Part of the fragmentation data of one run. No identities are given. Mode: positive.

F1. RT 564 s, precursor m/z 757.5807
101.0973 [3]
109.1048 [3]
123.1241 [4]
227.1905 [8]
228.1506 [4]
262.2509 [4]
280.1624 [4]
287.2406 [4]
306.1418 [4]
307.2822 [4]
309.2856 [4]
323.2706 [5]
337.1122 [5]
339.2771 [8]
340.3038 [4]
349.1873 [5]
383.3357 [4]
395.3612 [5]
411.3660 [10]
423.3389 [4]
429.2927 [4]
437.2513 [3]
445.2313 [9]
461.3142 [4]
472.3300 [4]
490.9501 [4]
498.3440 [4]
502.2579 [4]
576.5376 [4]
590.4052 [4]
737.6021 [4]
753.6241 [4]
754.5811 [4]
755.5101 [8]
755.6108 [4]
757.5802 [100]

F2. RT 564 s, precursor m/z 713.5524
93.0723 [8]
95.0831 [9]
154.1605 [6]
187.1181 [8]
221.1287 [10]
228.1113 [5]
228.2090 [5]
248.0883 [9]
250.1887 [6]
259.2070 [7]
287.1635 [8]
303.1610 [11]
306.0323 [7]
323.2560 [7]
331.2168 [7]
337.1046 [8]
372.2063 [7]
375.1768 [10]
405.2328 [10]
427.2096 [6]
429.3341 [7]
467.3794 [6]
513.3840 [5]
528.4143 [5]
530.2704 [7]
539.4522 [7]
656.5323 [9]
695.5959 [7]
697.4781 [6]
709.4251 [6]
710.5820 [7]
711.4664 [7]
711.5225 [24]
711.5701 [10]
711.6103 [10]
713.5441 [100]

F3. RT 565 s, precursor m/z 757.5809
117.0910 [2]
147.1156 [2]
153.0961 [3]
171.1060 [3]
195.1477 [3]
207.1458 [3]
213.1575 [2]
227.1617 [3]
227.1874 [2]
228.1949 [4]
282.2723 [2]
291.1908 [3]
308.2722 [2]
313.2788 [2]
316.2880 [3]
325.2072 [3]
333.0753 [2]
337.0493 [3]
337.1047 [2]
369.3040 [2]
411.3596 [2]
445.2360 [2]
446.2219 [2]
478.3485 [3]
573.4982 [2]
599.4000 [2]
607.4176 [2]
739.4963 [2]
753.5064 [4]
754.5162 [3]
754.5819 [4]
754.6257 [3]
755.5298 [5]
755.5928 [2]
755.6284 [3]
757.5732 [100]

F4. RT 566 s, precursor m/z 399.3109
107.0482 [13]
121.1018 [17]
175.1438 [9]
218.0995 [4]
229.1601 [8]
261.2561 [5]
275.1575 [10]
296.3001 [10]
299.1838 [5]
303.7747 [3]
304.7599 [3]
374.2068 [7]
380.3979 [7]
381.2674 [16]
396.3639 [6]
397.2344 [10]
397.2726 [9]
397.3473 [63]
397.4224 [8]
399.3090 [100]

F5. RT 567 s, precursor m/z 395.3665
81.0741 [10]
95.0889 [16]
99.1088 [12]
104.0043 [13]
107.0455 [10]
119.0878 [11]
123.1142 [9]
131.0829 [9]
135.1085 [6]
141.1548 [11]
145.1058 [18]
146.1024 [9]
147.0735 [11]
147.1152 [15]
159.1229 [19]
163.1422 [10]
165.0939 [14]
169.1035 [12]
173.1348 [10]
187.1387 [10]
193.9872 [10]
211.1396 [10]
213.1494 [9]
215.1834 [10]
230.1712 [10]
241.1960 [16]
253.2042 [9]
255.2039 [7]
261.2583 [7]
271.2207 [7]
275.1307 [10]
285.0352 [6]
311.2738 [8]
356.2997 [6]
375.1928 [10]
395.3620 [100]

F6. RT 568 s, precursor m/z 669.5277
109.1079 [4]
151.1053 [3]
165.1221 [3]
172.1442 [3]
173.1316 [2]
176.1390 [3]
189.1520 [5]
197.1282 [3]
223.1225 [3]
227.1261 [3]
233.1692 [3]
255.2190 [3]
257.1872 [2]
269.1669 [3]
272.1222 [3]
280.2621 [3]
283.2689 [3]
291.2755 [3]
325.1769 [4]
365.1071 [4]
365.9553 [3]
366.1213 [4]
367.3096 [3]
381.1948 [2]
483.4131 [3]
523.4016 [2]
577.3433 [2]
634.5916 [3]
649.5169 [2]
652.5179 [3]
666.5032 [4]
666.5976 [2]
667.3916 [3]
667.4844 [6]
667.5459 [10]
669.5242 [100]

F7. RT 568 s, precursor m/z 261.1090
168.0924 [80]
230.8325 [100]

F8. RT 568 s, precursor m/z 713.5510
119.0858 [2]
133.0821 [2]
164.0742 [1]
183.1569 [1]
191.1753 [2]
207.2026 [2]
213.1647 [2]
227.2020 [2]
228.2056 [3]
250.2547 [1]
263.1241 [1]
277.1865 [3]
278.2217 [2]
280.2387 [1]
301.2153 [1]
323.1992 [2]
332.2875 [1]
367.1983 [2]
378.3614 [2]
397.0642 [2]
401.2308 [4]
403.2295 [2]
403.2643 [2]
412.2935 [2]
513.3533 [2]
514.3742 [1]
534.5042 [2]
546.4185 [1]
610.2466 [1]
656.5259 [2]
710.5475 [3]
710.6268 [2]
711.4447 [2]
711.5014 [2]
711.5936 [3]
713.5524 [100]

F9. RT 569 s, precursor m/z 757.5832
117.0935 [4]
139.0814 [3]
175.0601 [3]
187.1255 [4]
195.1367 [3]
200.0947 [3]
201.1684 [4]
227.1992 [4]
228.1827 [7]
229.1629 [4]
249.1728 [4]
263.2351 [3]
291.2280 [4]
313.1514 [3]
327.2054 [4]
339.3257 [3]
344.2157 [3]
393.3189 [3]
411.3482 [6]
412.3666 [3]
417.2686 [4]
444.1995 [3]
445.2083 [3]
447.2404 [3]
469.2691 [3]
503.3196 [5]
557.3042 [4]
582.4283 [3]
698.3176 [3]
753.5910 [7]
754.5652 [3]
754.6256 [6]
755.4782 [5]
755.5019 [4]
755.5779 [9]
757.5792 [100]

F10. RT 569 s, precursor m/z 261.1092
113.0649 [12]
261.1107 [100]

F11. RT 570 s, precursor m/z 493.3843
209.0423 [9]
226.8913 [18]
237.9194 [8]
279.1584 [9]
301.8062 [13]
307.2341 [13]
310.1542 [7]
381.2389 [27]
399.8220 [12]
426.8129 [13]
444.7813 [15]
491.3909 [9]
491.4149 [10]
493.3780 [100]

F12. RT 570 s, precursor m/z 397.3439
105.0679 [45]
123.1184 [31]
161.1326 [41]
170.9580 [41]
185.1388 [33]
187.1315 [25]
189.1696 [18]
194.0653 [20]
199.1358 [34]
213.1550 [24]
228.2562 [50]
255.2031 [59]
262.2650 [17]
275.2637 [52]
301.2939 [36]
395.3698 [100]

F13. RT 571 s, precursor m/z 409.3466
109.1006 [16]
111.0833 [12]
133.0983 [13]
168.2007 [8]
175.1475 [12]
193.0300 [6]
197.2215 [6]
199.1407 [11]
227.1432 [22]
229.1597 [11]
269.1659 [8]
271.2431 [7]
283.1892 [9]
286.2605 [9]
342.8723 [4]
344.3033 [11]
349.7064 [14]
368.3582 [10]
368.3930 [18]
375.0987 [8]
390.2776 [15]
391.3247 [7]
407.3104 [15]
407.3751 [11]
409.3411 [100]

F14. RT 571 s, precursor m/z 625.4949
107.0869 [4]
114.0925 [5]
121.1041 [3]
149.0955 [2]
151.1013 [5]
159.1090 [3]
175.1406 [2]
184.0661 [4]
190.9588 [4]
216.1598 [4]
227.1926 [3]
247.1319 [3]
269.2068 [2]
277.1582 [2]
295.1685 [2]
295.1911 [3]
310.3049 [3]
317.1736 [5]
325.2068 [3]
344.1910 [3]
345.1627 [3]
367.2607 [2]
370.2366 [2]
399.2649 [3]
411.3260 [2]
411.3655 [3]
412.3666 [4]
426.3617 [2]
564.3548 [2]
606.5176 [4]
622.0294 [3]
622.4045 [2]
623.3302 [3]
623.4844 [2]
623.5403 [3]
625.4968 [100]

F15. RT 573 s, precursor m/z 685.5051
141.0293 [9]
223.1396 [7]
235.0836 [5]
248.2110 [8]
255.2102 [7]
270.1403 [6]
273.2051 [6]
294.2000 [6]
312.2285 [10]
329.1981 [8]
345.1785 [9]
371.2526 [13]
385.2298 [6]
389.2438 [7]
393.3575 [5]
395.3498 [5]
401.0780 [7]
401.1382 [9]
401.2262 [100]
402.2192 [21]
403.2266 [10]
405.3107 [6]
411.3055 [8]
411.3666 [10]
412.3463 [6]
427.2696 [7]
443.3202 [6]
550.4357 [9]
596.4571 [6]
625.3741 [9]
625.4838 [5]
666.4376 [5]
682.5521 [9]
683.4842 [7]
683.5314 [7]
683.5619 [15]

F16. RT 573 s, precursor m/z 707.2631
121.0962 [8]
127.1509 [8]
141.1086 [13]
149.1383 [8]
175.1310 [11]
211.1656 [8]
227.1584 [15]
227.2002 [66]
228.1997 [19]
229.0935 [8]
229.2127 [12]
233.0895 [7]
243.0977 [18]
279.1572 [8]
284.8733 [8]
297.1637 [10]
343.3232 [13]
357.2654 [7]
365.0623 [10]
365.1339 [100]
366.1169 [14]
366.2142 [9]
366.3785 [8]
367.1364 [7]
411.3515 [8]
412.3683 [16]
421.2240 [8]
493.3734 [11]
535.3518 [7]
647.5367 [9]
648.4624 [11]
704.3959 [9]
704.5170 [18]
704.6048 [8]
705.4808 [9]
705.5275 [15]

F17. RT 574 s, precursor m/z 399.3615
95.0795 [5]
97.0530 [3]
97.0701 [6]
105.0163 [6]
109.0643 [20]
109.1090 [4]
121.1065 [7]
125.1356 [3]
134.1085 [5]
161.0868 [4]
173.1313 [3]
175.1117 [3]
179.1549 [1]
191.1859 [3]
197.9699 [3]
199.0607 [3]
216.1500 [3]
217.1541 [3]
229.1409 [3]
231.1645 [2]
233.2342 [6]
236.2137 [4]
283.3037 [3]
301.2820 [3]
314.2977 [1]
333.9291 [2]
337.0109 [1]
341.3083 [4]
375.1158 [4]
381.3599 [2]
393.2673 [2]
397.1641 [2]
397.3084 [5]
397.3389 [4]
397.3871 [9]
399.3617 [100]

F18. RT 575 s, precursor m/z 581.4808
137.0762 [28]
175.1476 [33]
185.1223 [29]
207.1418 [30]
209.1073 [30]
227.2014 [20]
245.0773 [16]
279.2393 [25]
281.2443 [26]
283.2522 [66]
297.2101 [15]
299.2507 [24]
299.3177 [17]
325.6656 [8]
337.1111 [17]
358.2722 [27]
366.3948 [18]
395.3676 [19]
397.3869 [14]
408.7704 [8]
411.3593 [100]
412.3680 [35]
421.3194 [30]
425.3647 [17]
511.2574 [25]
529.4108 [19]
539.2873 [28]
563.4318 [12]
563.5457 [26]
565.3063 [11]
578.4351 [14]
578.4746 [12]
578.5183 [20]
579.4000 [33]
579.4650 [10]

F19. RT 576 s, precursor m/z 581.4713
95.0792 [5]
119.0608 [4]
119.0822 [5]
136.1157 [4]
161.0959 [7]
171.1078 [7]
196.9889 [5]
211.1346 [7]
211.1646 [7]
212.1595 [4]
228.2071 [5]
233.1983 [8]
247.2486 [6]
251.2378 [4]
267.1497 [7]
269.1573 [8]
281.2576 [4]
298.2519 [5]
299.1885 [5]
325.1172 [6]
325.2969 [4]
395.3148 [8]
395.3464 [18]
396.3083 [6]
396.3695 [10]
397.3672 [4]
408.3839 [11]
411.3597 [52]
412.3628 [19]
413.3776 [11]
545.4849 [4]
562.5117 [5]
564.4987 [4]
579.4647 [6]
579.5040 [5]
581.4733 [100]

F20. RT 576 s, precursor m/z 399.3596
109.1034 [15]
111.1150 [12]
149.0826 [6]
149.1137 [9]
169.1588 [8]
191.1876 [14]
204.1251 [4]
206.2035 [4]
213.1339 [11]
247.2387 [11]
289.2878 [4]
328.2719 [5]
339.1231 [9]
341.1922 [8]
355.1786 [4]
381.3525 [6]
397.2708 [10]
397.2968 [10]
397.3526 [13]
399.3588 [100]

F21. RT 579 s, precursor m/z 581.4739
158.1017 [2]
203.1889 [3]
217.1835 [4]
250.2633 [5]
262.2177 [3]
262.2545 [13]
263.2246 [3]
263.2550 [3]
264.2734 [3]
269.0105 [3]
269.0818 [3]
269.7283 [1]
337.1084 [3]
366.3087 [2]
399.2580 [2]
407.3943 [3]
412.3552 [4]
414.3749 [4]
443.3290 [3]
449.1982 [2]
507.6850 [2]
522.3938 [2]
532.5198 [3]
533.4693 [3]
544.5162 [6]
561.7922 [3]
562.5118 [11]
563.4540 [3]
563.5204 [4]
565.4945 [4]
578.4642 [3]
579.4210 [3]
581.4743 [100]

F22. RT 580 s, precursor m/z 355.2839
222.0632 [17]
235.2649 [6]
335.2035 [11]
353.1848 [5]
355.2802 [100]

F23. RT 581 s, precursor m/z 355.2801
226.7461 [13]
242.1957 [6]
313.0193 [11]
355.2821 [100]

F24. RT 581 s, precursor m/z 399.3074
119.0857 [14]
260.2070 [9]
338.1035 [9]
382.3748 [8]
399.3064 [100]

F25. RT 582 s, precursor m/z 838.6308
99.0788 [8]
117.0902 [6]
185.1024 [5]
201.0403 [4]
201.1632 [7]
227.0188 [4]
231.2130 [4]
260.2097 [5]
267.2349 [4]
276.2099 [5]
283.2649 [8]
309.1640 [5]
320.9080 [4]
337.1908 [4]
377.2997 [5]
387.0913 [4]
413.9326 [4]
433.3354 [8]
445.1599 [4]
445.8434 [4]
448.2844 [6]
451.3307 [7]
459.2341 [4]
469.2602 [4]
496.3234 [5]
503.3625 [4]
553.3154 [3]
568.3651 [4]
638.4810 [3]
660.5640 [5]
677.5648 [3]
708.6740 [4]
795.5148 [6]
826.9332 [4]
835.5956 [5]
838.6227 [100]

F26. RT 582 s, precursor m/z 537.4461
231.1797 [51]
262.2571 [52]
289.7876 [54]
325.2000 [40]
326.1987 [66]
365.2489 [48]
379.2837 [43]
409.0247 [33]
489.8179 [100]
517.8946 [14]
535.3459 [95]
535.4061 [15]

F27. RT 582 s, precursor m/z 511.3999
93.0686 [9]
100.1072 [8]
109.0627 [7]
121.0927 [3]
173.1387 [5]
227.1104 [6]
227.1338 [28]
228.1336 [9]
254.2493 [9]
283.2694 [3]
307.2453 [10]
317.8200 [5]
368.1290 [8]
451.2154 [5]
494.3961 [5]
503.9556 [3]
505.4057 [5]
509.2960 [2]
509.3986 [4]
511.3966 [100]

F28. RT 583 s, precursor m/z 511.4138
82.9908 [11]
139.0911 [10]
145.1009 [8]
208.9694 [9]
227.1488 [24]
228.1506 [13]
253.2504 [5]
267.1588 [9]
282.2647 [8]
282.2846 [11]
307.2804 [16]
309.2929 [12]
327.1972 [9]
443.3039 [6]
459.4098 [3]
488.3129 [11]
489.7748 [4]
489.8082 [11]
494.5049 [5]
496.3840 [8]
505.3163 [3]
505.9651 [4]
507.8260 [7]
508.5073 [7]
509.5166 [21]
511.4196 [100]

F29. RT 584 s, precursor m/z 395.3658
95.0888 [4]
105.0693 [4]
145.0988 [9]
159.1143 [4]
167.0972 [11]
177.1131 [12]
195.1316 [5]
202.9654 [9]
204.1841 [12]
225.7735 [11]
241.1921 [9]
255.1939 [8]
317.3449 [8]
324.2626 [6]
334.3073 [16]
337.0812 [13]
337.1105 [23]
351.1888 [16]
377.3229 [9]
393.7011 [5]
395.3626 [100]

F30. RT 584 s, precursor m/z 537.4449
117.0679 [7]
133.1046 [4]
223.1369 [3]
253.1888 [5]
299.2991 [3]
301.0785 [1]
354.8129 [2]
363.7907 [2]
369.1574 [7]
381.7612 [2]
458.2615 [3]
489.7628 [4]
489.8094 [5]
497.2936 [2]
520.5232 [4]
534.5019 [4]
535.3840 [2]
537.4511 [100]

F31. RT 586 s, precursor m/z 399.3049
271.2151 [93]
299.1352 [100]
341.3654 [95]
379.3185 [71]
397.1848 [46]
397.3629 [96]
397.4292 [54]

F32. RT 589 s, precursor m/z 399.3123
163.1499 [6]
256.2111 [9]
276.2704 [7]
338.0920 [8]
397.3941 [18]
399.3076 [100]

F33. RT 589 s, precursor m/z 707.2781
158.0512 [4]
249.1493 [4]
255.0263 [4]
279.0574 [4]
295.2156 [4]
365.1354 [100]
366.0432 [3]
366.1120 [7]
366.1410 [24]
367.0932 [3]
372.2753 [3]
399.1680 [4]
409.2820 [3]
547.4461 [3]
677.4692 [4]
703.5718 [3]
704.5174 [6]
705.5836 [7]

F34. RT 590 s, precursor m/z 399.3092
125.1392 [71]
185.8718 [81]
189.1516 [71]
204.0289 [61]
227.0610 [77]
234.0657 [47]
237.9002 [31]
299.1535 [45]
316.3221 [100]
338.0810 [74]
338.9789 [37]
339.1849 [68]
397.3219 [84]
397.4134 [87]

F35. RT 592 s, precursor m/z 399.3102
199.0609 [91]
285.8061 [96]
315.7616 [28]
337.0716 [83]
341.3282 [100]

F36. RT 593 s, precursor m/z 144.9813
121.9658 [100]
144.9785 [58]

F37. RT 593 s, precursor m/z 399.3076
97.0864 [14]
118.0814 [17]
208.9202 [15]
233.0797 [9]
235.2300 [4]
257.2242 [13]
309.1887 [10]
379.2977 [12]
397.2891 [11]
399.3108 [100]

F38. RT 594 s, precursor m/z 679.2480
337.1054 [46]
338.1053 [7]
365.1332 [100]
366.0698 [3]
366.1300 [15]

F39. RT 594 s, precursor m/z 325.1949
90.9799 [6]
200.9407 [4]
209.1857 [6]
269.1140 [6]
279.9139 [2]
323.1576 [1]
325.1989 [100]

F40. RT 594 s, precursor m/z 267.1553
225.9230 [100]

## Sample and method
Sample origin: Homo sapiens
Instrument: maXis
Study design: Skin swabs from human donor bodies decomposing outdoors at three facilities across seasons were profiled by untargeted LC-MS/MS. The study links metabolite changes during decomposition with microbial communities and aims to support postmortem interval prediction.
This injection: material: skin swab; method: reverse phase C18, positive ESI, maXis II; clinical group: deceased; treatment: decomposition of donor body outdoors; extract: 80% methanol
Project: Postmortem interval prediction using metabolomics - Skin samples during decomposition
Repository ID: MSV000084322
